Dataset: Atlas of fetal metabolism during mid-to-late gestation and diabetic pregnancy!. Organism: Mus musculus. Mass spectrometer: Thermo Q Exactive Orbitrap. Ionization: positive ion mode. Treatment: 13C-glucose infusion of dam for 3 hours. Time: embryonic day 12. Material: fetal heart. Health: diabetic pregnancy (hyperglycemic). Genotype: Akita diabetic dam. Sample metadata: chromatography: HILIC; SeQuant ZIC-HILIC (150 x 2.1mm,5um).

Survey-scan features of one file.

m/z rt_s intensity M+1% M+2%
353.266 132 2.4e5 - -
532.356 132 1.8e5 - -
192.069 132 1.5e5 - -
174.055 132 1.1e5 - -
509.280 135 1.6e5 - -
172.097 138 2.5e5 - -
272.295 138 2.3e5 - -
296.099 138 1.2e5 - -
382.301 141 1.2e5 - -
192.231 141 1.2e5 - -
132.102 141 8.5e4 - -
282.305 141 7.8e4 - -
131.071 141 7.6e4 - -
305.303 141 7.0e4 - -
175.087 141 5.5e4 - -
214.155 144 1.0e5 - -
161.071 144 7.9e4 - -
136.022 147 6.1e4 - -
86.061 147 5.8e4 - -
304.300 150 3.2e5 - -
245.100 150 1.3e5 - -
159.113 150 1.2e5 - -
123.041 150 8.4e4 - -
193.108 150 5.6e4 - -
609.346 150 5.4e4 - -
130.087 153 3.1e5 - -
202.213 153 8.1e4 - -
404.327 153 6.8e4 - -
202.171 153 6.4e4 - -
167.093 153 4.3e4 - -
397.272 153 3.7e4 - -
154.050 153 3.5e4 - -
210.134 157 1.2e5 - -
210.110 157 9.0e4 - -
197.058 157 5.8e4 - -
202.173 157 5.4e4 - -
112.076 157 4.5e4 - -
330.170 157 4.0e4 - -
127.056 157 3.5e4 - -
148.097 160 1.5e5 - -
97.040 160 4.5e4 - -
232.062 160 3.8e4 - -
224.149 160 3.8e4 - -
288.144 160 3.4e4 - -
155.082 160 2.7e4 - -
166.108 163 7.6e4 - -
161.092 163 5.8e4 - -
147.077 163 4.3e4 - -
259.129 163 4.3e4 - -
178.061 163 4.2e4 - -
291.192 163 4.2e4 - -
318.154 163 3.0e4 - -
262.024 166 1.2e5 - -
204.069 166 4.1e4 - -
214.107 166 3.7e4 - -
248.170 166 3.7e4 - -
175.051 169 1.4e5 - -
250.094 169 7.5e4 - -
233.915 169 7.4e4 - -
235.913 169 6.2e4 - -
160.108 169 2.9e4 - -
241.106 169 2.2e4 - -
281.295 172 6.2e4 - -
138.055 172 5.9e4 - -
244.998 172 3.7e4 - -
639.341 172 3.6e4 - -
225.124 172 2.1e4 - -
148.133 175 1.5e5 - -
380.087 175 1.5e5 - -
232.118 175 7.2e4 - -
286.104 175 5.2e4 - -
226.129 175 4.5e4 - -
103.956 175 3.5e4 - -
638.309 175 3.2e4 - -
179.102 178 2.0e5 - -
168.066 178 1.6e5 - -
139.050 178 1.5e5 - -
188.092 178 1.4e5 - -
240.102 178 9.7e4 - -
280.280 178 5.4e4 - -
254.160 178 5.3e4 - -
189.124 178 5.0e4 - -
196.118 178 4.7e4 - -
163.050 178 4.7e4 - -
209.102 178 4.6e4 - -
245.150 178 4.4e4 - -
280.139 178 4.2e4 - -
386.346 178 4.0e4 - -
85.065 178 3.5e4 - -
165.114 178 3.0e4 - -
147.984 178 2.6e4 - -
266.256 178 2.4e4 - -
154.045 178 2.1e4 - -
174.113 182 2.4e5 - -
124.040 182 1.5e5 - -
168.102 182 1.1e5 - -
282.312 182 4.6e4 - -
128.107 182 3.2e4 - -
145.097 182 3.1e4 - -
812.612 182 2.9e4 - -
